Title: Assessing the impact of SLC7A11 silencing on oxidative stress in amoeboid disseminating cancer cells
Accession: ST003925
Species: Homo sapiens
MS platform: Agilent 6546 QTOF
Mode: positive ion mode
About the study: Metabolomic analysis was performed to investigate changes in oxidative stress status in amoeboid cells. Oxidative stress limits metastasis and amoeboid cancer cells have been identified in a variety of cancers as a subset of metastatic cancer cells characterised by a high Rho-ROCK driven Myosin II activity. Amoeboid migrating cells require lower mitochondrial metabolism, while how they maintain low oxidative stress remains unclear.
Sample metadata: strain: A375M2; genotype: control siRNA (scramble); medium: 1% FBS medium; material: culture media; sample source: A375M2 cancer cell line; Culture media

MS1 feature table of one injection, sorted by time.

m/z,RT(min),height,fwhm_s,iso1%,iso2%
236.908,8.41,5.4e3,13,-,-
428.826,8.42,2.4e4,42,-,-
281.097,8.42,1.4e4,5,-,-
413.138,8.42,1.4e4,6,26,-
196.916,8.42,1.3e4,43,-,-
717.271,8.42,1.1e4,6,29,-
299.059,8.42,9.7e3,47,-,-
109.942,8.42,9.5e3,39,-,-
255.095,8.44,2.3e4,38,-,-
126.935,8.44,1.1e4,25,-,-
291.132,8.44,9.0e3,7,23,-
309.141,8.44,7.2e3,6,-,-
321.149,8.44,6.7e3,11,-,-
363.113,8.44,6.5e3,9,-,-
233.889,8.44,5.5e3,20,-,-
410.818,8.44,5.4e3,10,-,-
157.082,8.46,6.3e3,7,-,-
495.198,8.47,2.9e4,10,37,14
297.140,8.47,2.4e4,5,17,-
136.061,8.47,2.0e4,5,-,-
298.095,8.47,1.0e4,6,-,-
293.109,8.47,8.5e3,9,-,-
146.116,8.47,5.6e3,8,-,-
275.158,8.49,2.5e4,5,12,-
229.153,8.49,2.5e4,6,-,-
125.539,8.49,2.3e4,7,-,-
905.260,8.49,2.2e4,5,54,16
317.073,8.49,1.9e4,6,18,-
618.106,8.49,1.6e4,6,21,-
486.107,8.49,1.6e4,6,28,-
397.205,8.49,1.5e4,7,27,-
832.015,8.49,1.4e4,6,23,-
678.032,8.49,1.2e4,7,26,-
662.067,8.49,1.1e4,7,31,-
269.112,8.49,1.1e4,7,-,-
853.992,8.49,1.1e4,6,40,-
102.054,8.49,9.9e3,7,-,-
132.042,8.49,8.8e3,8,-,-
188.090,8.49,8.4e3,5,-,-
313.102,8.49,8.3e3,8,-,-
335.083,8.49,7.8e3,6,-,-
200.552,8.49,7.6e3,6,-,-
379.194,8.49,7.5e3,7,36,-
215.138,8.49,7.0e3,6,-,-
361.968,8.49,6.7e3,6,-,-
700.016,8.49,6.2e3,7,-,-
167.995,8.49,5.5e3,7,-,-
267.095,8.49,5.5e3,7,-,-
142.085,8.49,5.4e3,4,-,-
816.044,8.49,5.3e3,7,-,-
177.062,8.51,2.9e4,6,-,-
130.049,8.51,1.9e4,9,-,-
290.100,8.51,1.7e4,7,23,-
640.084,8.51,1.6e4,7,32,14
186.006,8.51,1.6e4,6,-,-
140.001,8.51,1.5e4,7,-,-
119.035,8.51,1.3e4,7,-,-
869.961,8.51,1.1e4,7,26,-
108.055,8.51,1.0e4,6,-,-
178.070,8.51,9.4e3,6,-,-
148.551,8.51,9.1e3,6,-,-
794.069,8.51,8.6e3,6,26,-
399.914,8.51,8.5e3,7,-,-
250.070,8.51,8.2e3,6,-,-
148.059,8.51,7.7e3,7,-,-
159.034,8.51,7.5e3,5,-,-
693.999,8.51,7.2e3,5,-,-
1097.187,8.51,6.1e3,4,-,-
838.028,8.51,5.7e3,7,-,-
921.227,8.51,5.6e3,4,-,-
277.114,8.52,2.5e4,6,22,-
306.189,8.52,1.3e4,5,-,-
323.132,8.52,8.6e3,7,-,-
134.053,8.52,6.6e3,6,-,-
110.008,8.52,6.2e3,41,-,-
275.107,8.54,1.5e4,8,-,-
255.132,8.54,1.3e4,6,-,-
349.136,8.54,7.2e3,7,-,-
304.173,8.54,6.7e3,5,-,-
367.147,8.54,6.3e3,8,-,-
121.990,8.54,5.8e3,13,-,-
604.788,8.56,6.7e3,42,-,-
333.152,8.56,5.4e3,5,-,-
298.868,8.59,1.4e4,15,-,-
293.042,8.59,1.3e4,39,-,-
102.942,8.59,6.8e3,41,-,-
490.986,8.59,6.4e3,9,-,-
136.930,8.62,7.7e3,42,-,-
279.684,8.62,5.9e3,6,-,-
126.126,8.62,5.5e3,8,-,-
116.940,8.64,3.0e4,41,-,-
261.142,8.64,2.7e4,5,11,-
132.101,8.64,1.4e4,5,-,-
198.111,8.64,7.4e3,5,-,-
124.074,8.66,2.1e4,4,-,-
170.079,8.66,1.0e4,6,-,-
106.064,8.66,9.2e3,4,-,-
244.116,8.66,6.1e3,5,-,-
396.883,8.66,5.5e3,13,-,-
412.860,8.67,2.3e4,57,-,-
585.370,8.67,9.3e3,5,32,-
258.880,8.67,8.3e3,15,-,-
450.807,8.67,8.1e3,15,-,-
588.821,8.67,7.4e3,40,-,-
626.767,8.67,7.2e3,14,-,-
414.839,8.67,5.8e3,42,-,-
156.079,8.69,3.6e4,4,-,-
249.155,8.69,3.0e4,9,18,-
180.929,8.69,1.9e4,40,-,-
128.048,8.69,1.4e4,4,-,-
140.949,8.69,1.1e4,42,-,-
118.946,8.69,7.3e3,14,-,-
118.927,8.69,7.2e3,41,-,-
230.889,8.69,7.1e3,15,-,-
226.106,8.71,1.5e4,5,-,-
117.930,8.71,1.3e4,37,-,-
431.106,8.71,8.4e3,10,-,-
456.824,8.71,7.7e3,17,-,-
263.144,8.71,6.7e3,9,-,-
304.885,8.72,7.1e3,14,-,-
610.803,8.72,6.8e3,19,-,-
252.863,8.74,1.1e4,7,-,-
442.143,8.74,8.3e3,6,-,-
264.897,8.74,6.1e3,13,-,-
607.879,8.74,5.1e3,4,-,-
284.008,8.76,2.9e4,6,22,-
377.993,8.76,2.0e4,5,21,-
242.915,8.76,1.8e4,6,-,-
569.931,8.76,1.6e4,5,-,-
202.923,8.76,1.3e4,17,-,-
276.019,8.76,1.3e4,5,-,-
164.088,8.76,1.3e4,12,-,-
591.913,8.76,1.3e4,4,-,-
585.896,8.76,1.2e4,6,-,-
246.024,8.76,9.3e3,11,-,-
613.013,8.76,8.8e3,5,-,-
551.042,8.76,8.4e3,4,-,-
337.134,8.76,7.9e3,4,-,-
310.017,8.76,7.4e3,5,-,-
613.896,8.76,6.5e3,4,-,-
455.940,8.76,5.2e3,5,-,-
109.012,8.77,2.5e4,11,-,-
135.969,8.77,2.5e4,11,-,-
140.070,8.77,2.2e4,11,-,-
547.951,8.77,1.9e4,10,15,-
529.061,8.77,1.7e4,7,22,-
152.054,8.77,1.6e4,11,-,-
383.127,8.77,1.5e4,10,-,-
169.065,8.77,1.4e4,7,21,-
396.894,8.77,1.3e4,19,-,-
742.971,8.77,1.3e4,5,-,-
122.044,8.77,1.2e4,11,-,-
212.075,8.77,1.2e4,8,18,-
152.037,8.77,1.1e4,9,-,-
198.059,8.77,9.9e3,10,-,-
150.039,8.77,9.6e3,11,-,-
124.060,8.77,9.1e3,11,-,-
338.001,8.77,9.1e3,11,-,-
258.004,8.77,7.5e3,10,-,-
122.027,8.77,7.1e3,10,-,-
375.982,8.77,6.9e3,10,-,-
387.961,8.77,6.1e3,10,-,-
353.099,8.77,6.0e3,10,-,-
620.042,8.77,5.5e3,3,-,-
220.944,8.77,5.3e3,14,-,-
410.165,8.79,3.1e4,5,17,-
122.070,8.79,2.3e4,5,-,-
771.097,8.79,1.4e4,9,39,-
598.055,8.79,1.2e4,9,36,-
100.027,8.79,1.2e4,10,-,-
614.023,8.79,1.1e4,9,-,-
755.118,8.79,8.8e3,9,52,-
123.078,8.79,6.5e3,4,-,-
253.110,8.79,6.3e3,11,-,-
560.100,8.79,6.0e3,8,-,-
136.006,8.79,6.0e3,9,-,-
179.050,8.79,5.6e3,6,-,-
138.021,8.79,5.2e3,12,-,-
576.078,8.81,3.6e4,8,22,-
541.210,8.81,2.8e4,8,42,24
401.118,8.81,2.0e4,9,20,-
164.000,8.81,1.7e4,9,-,-
127.065,8.81,1.6e4,10,-,-
562.089,8.81,1.4e4,8,-,-
120.011,8.81,1.0e4,11,-,-
475.128,8.81,5.8e3,7,-,-
789.985,8.81,5.4e3,8,-,-
409.124,8.81,5.2e3,5,-,-
557.187,8.82,2.7e4,8,34,9
140.048,8.82,1.7e4,8,-,-
374.913,8.82,1.3e4,10,-,-
166.016,8.82,1.2e4,12,-,-
821.036,8.82,8.8e3,7,38,-
114.033,8.82,7.9e3,11,-,-
616.947,8.82,7.3e3,8,-,-
645.072,8.82,6.8e3,7,-,-
578.992,8.82,5.8e3,8,-,-
321.579,8.82,5.1e3,8,-,-
419.005,8.84,2.8e4,8,19,-
103.053,8.84,2.7e4,8,12,-
623.093,8.84,2.5e4,6,27,-
594.967,8.84,2.2e4,7,20,-
1031.269,8.84,2.1e4,5,41,-
431.165,8.84,1.8e4,6,37,-
651.218,8.84,1.6e4,6,45,-
206.108,8.84,1.6e4,6,-,-
447.130,8.84,1.5e4,6,25,-
147.070,8.84,1.3e4,8,-,-
243.050,8.84,1.3e4,10,-,-
105.044,8.84,1.3e4,8,-,-
604.203,8.84,1.2e4,7,38,-
635.241,8.84,1.2e4,6,46,25
114.045,8.84,1.2e4,7,-,-
607.116,8.84,1.0e4,6,37,57
588.225,8.84,1.0e4,7,49,31
227.087,8.84,9.5e3,7,-,-
104.048,8.84,8.9e3,6,-,-
425.020,8.84,8.8e3,5,-,-
145.091,8.84,8.7e3,9,-,-
557.020,8.84,8.7e3,7,-,-
827.181,8.84,8.0e3,5,-,-
799.055,8.84,7.6e3,7,39,-
416.088,8.84,7.0e3,8,33,-
381.058,8.84,6.9e3,6,-,-
447.002,8.84,6.9e3,9,-,-
849.157,8.84,6.7e3,7,56,-
156.011,8.84,6.2e3,8,-,-
157.074,8.84,6.0e3,8,-,-
1053.250,8.84,5.3e3,5,-,-
116.061,8.86,3.5e4,7,-,-
261.142,8.86,3.2e4,8,18,-
105.069,8.86,1.8e4,8,-,-
440.984,8.86,1.1e4,9,-,-
456.952,8.86,1.1e4,9,-,-
102.045,8.86,1.0e4,7,-,-
403.029,8.86,8.9e3,5,-,-
283.124,8.86,8.0e3,9,-,-
385.313,8.86,7.8e3,6,-,-
122.035,8.86,7.5e3,8,-,-
295.126,8.86,7.2e3,7,-,-
106.064,8.86,5.8e3,7,-,-
958.392,8.87,9.9e3,5,81,-
244.116,8.87,6.5e3,8,-,-
360.164,8.89,2.4e4,7,25,-
428.151,8.89,1.2e4,9,36,-
443.320,8.89,9.9e3,5,-,-
969.383,8.89,6.1e3,5,82,-
419.226,8.91,8.8e3,5,-,-
252.863,8.91,7.8e3,6,-,-
438.151,8.92,2.9e4,6,31,-
422.174,8.92,1.3e4,6,40,22
319.134,8.92,9.1e3,9,-,-
614.112,8.92,7.0e3,6,-,-
636.088,8.92,5.7e3,5,-,-
214.927,8.94,1.0e4,6,-,-
302.148,8.94,7.5e3,5,-,-
316.209,8.96,2.2e4,5,-,-
494.988,8.96,1.6e4,9,-,-
209.127,8.96,1.3e4,6,-,-
352.145,8.96,1.3e4,8,21,-
255.131,8.96,6.9e3,4,-,-
633.004,8.97,2.6e4,8,18,-
115.085,8.97,7.6e3,8,-,-
277.113,8.97,5.4e3,6,-,-
124.075,8.99,3.6e4,8,12,-
144.101,8.99,3.5e4,8,9,-
793.322,8.99,3.0e4,5,41,19
479.022,8.99,3.0e4,8,18,-
141.065,8.99,3.0e4,8,-,-
507.228,8.99,3.0e4,6,32,17
529.214,8.99,2.2e4,6,34,20
721.145,8.99,2.0e4,6,27,-
311.106,8.99,1.9e4,8,23,-
441.063,8.99,1.8e4,8,33,29
765.328,8.99,1.7e4,5,44,-
545.186,8.99,1.6e4,6,34,-
179.116,8.99,1.6e4,8,-,-
787.307,8.99,1.5e4,6,40,-
303.069,8.99,1.5e4,6,-,-
169.096,8.99,1.4e4,7,-,-
155.080,8.99,1.4e4,8,-,-
654.983,8.99,1.4e4,8,21,-
113.070,8.99,1.2e4,8,-,-
327.084,8.99,1.2e4,8,-,-
162.049,8.99,1.1e4,6,-,-
443.054,8.99,1.0e4,7,-,-
743.128,8.99,9.1e3,8,30,-
485.037,8.99,8.7e3,8,-,-
737.112,8.99,8.6e3,7,-,-
411.035,8.99,7.6e3,9,-,-
670.950,8.99,7.5e3,10,-,-
913.074,8.99,7.4e3,7,-,-
108.080,8.99,7.2e3,8,-,-
771.330,8.99,6.4e3,4,46,-
372.870,8.99,5.8e3,13,-,-
979.237,8.99,5.8e3,4,-,-
127.122,8.99,5.7e3,8,-,-
463.061,8.99,5.4e3,7,-,-
680.275,8.99,5.2e3,7,-,-
765.111,8.99,5.2e3,6,43,-
699.166,9.01,3.1e4,6,34,-
101.070,9.01,1.8e4,8,-,-
110.059,9.01,1.5e4,8,-,-
809.291,9.01,1.2e4,6,45,-
501.004,9.01,1.2e4,9,21,-
463.047,9.01,1.1e4,8,32,-
197.362,9.01,1.0e4,6,-,-
815.307,9.01,9.9e3,6,-,-
225.122,9.01,9.5e3,9,-,-
676.966,9.01,9.0e3,9,-,-
267.063,9.01,8.6e3,9,-,-
197.378,9.01,8.2e3,6,-,-
152.069,9.01,7.1e3,9,-,-
197.396,9.01,6.9e3,6,-,-
152.996,9.01,6.9e3,7,-,-
507.022,9.01,6.6e3,8,-,-
698.947,9.01,6.2e3,8,-,-
197.423,9.01,5.9e3,6,-,-
349.065,9.02,6.8e3,9,-,-
409.201,9.02,5.4e3,10,-,-
171.111,9.04,1.5e4,6,-,-
128.069,9.04,9.8e3,9,-,-
193.093,9.04,7.2e3,4,-,-
308.192,9.04,7.1e3,7,-,-
100.075,9.04,6.2e3,9,-,-
435.218,9.04,5.2e3,4,-,-
198.939,9.06,1.9e4,15,18,-
374.903,9.06,1.0e4,14,-,-
123.078,9.06,6.6e3,7,-,-
180.070,9.07,2.9e4,9,-,-
102.925,9.07,2.9e4,11,-,-
214.926,9.07,1.5e4,8,-,-
218.938,9.07,9.7e3,9,-,-
126.935,9.07,9.3e3,11,-,-
239.965,9.07,7.5e3,15,-,-
298.163,9.07,7.3e3,5,-,-
109.942,9.07,7.0e3,8,-,-
199.052,9.07,6.6e3,6,-,-
626.768,9.07,5.9e3,12,-,-
327.198,9.07,5.3e3,5,-,-
236.898,9.09,3.3e4,10,-,-
116.940,9.09,2.4e4,11,-,-
180.929,9.09,1.5e4,14,21,17
223.140,9.09,1.4e4,6,-,-
298.868,9.09,1.3e4,8,-,-
117.930,9.09,1.1e4,8,-,-
218.888,9.09,9.5e3,12,-,-
246.933,9.09,8.5e3,14,-,-
258.880,9.09,8.4e3,7,-,-
450.807,9.09,6.6e3,8,-,-
136.930,9.09,5.5e3,14,-,-
244.152,9.09,5.4e3,9,-,-
304.885,9.09,5.2e3,6,-,-
140.949,9.11,9.0e3,11,-,-
599.385,9.11,6.6e3,7,-,-
164.984,9.12,1.3e4,6,-,-
610.803,9.12,5.7e3,31,-,-
120.080,9.14,3.7e4,36,-,-
571.882,9.14,6.8e3,9,-,-
395.920,9.16,2.6e4,9,11,-
401.937,9.16,2.2e4,8,-,-
242.915,9.16,1.7e4,22,-,-
339.083,9.16,1.5e4,8,-,-
134.096,9.16,1.4e4,6,-,-
577.899,9.16,1.1e4,7,-,-
566.975,9.16,1.1e4,6,-,-
418.877,9.16,1.0e4,14,-,-
677.185,9.16,9.7e3,8,24,-
736.917,9.16,7.6e3,6,-,-
599.880,9.16,7.0e3,6,-,-
533.934,9.16,6.3e3,5,-,-
732.011,9.16,6.0e3,5,-,-
621.863,9.16,5.4e3,6,-,-
347.050,9.17,3.2e4,7,21,-
331.073,9.17,2.7e4,7,31,19
518.105,9.17,2.1e4,4,20,-
385.971,9.17,2.1e4,7,-,-
538.977,9.17,2.0e4,7,19,-
523.005,9.17,1.6e4,7,33,-
512.088,9.17,1.5e4,6,-,-
544.992,9.17,1.4e4,6,-,-
363.978,9.17,1.4e4,7,31,29
182.020,9.17,1.2e4,9,-,-
496.111,9.17,1.2e4,4,35,-
144.038,9.17,1.2e4,8,-,-
265.101,9.17,1.2e4,6,-,-
204.002,9.17,1.1e4,7,-,-
143.995,9.17,1.1e4,9,-,-
555.914,9.17,1.0e4,8,-,-
363.990,9.17,1.0e4,8,-,-
407.954,9.17,9.9e3,7,-,-
124.042,9.17,8.0e3,5,-,-
677.126,9.17,7.0e3,4,-,-
683.145,9.17,6.9e3,4,-,-
714.939,9.17,6.4e3,7,-,-
287.083,9.17,6.2e3,7,-,-
593.862,9.17,6.2e3,7,-,-
560.959,9.17,5.9e3,6,-,-
704.011,9.17,5.5e3,7,-,-
661.150,9.17,5.4e3,5,-,-
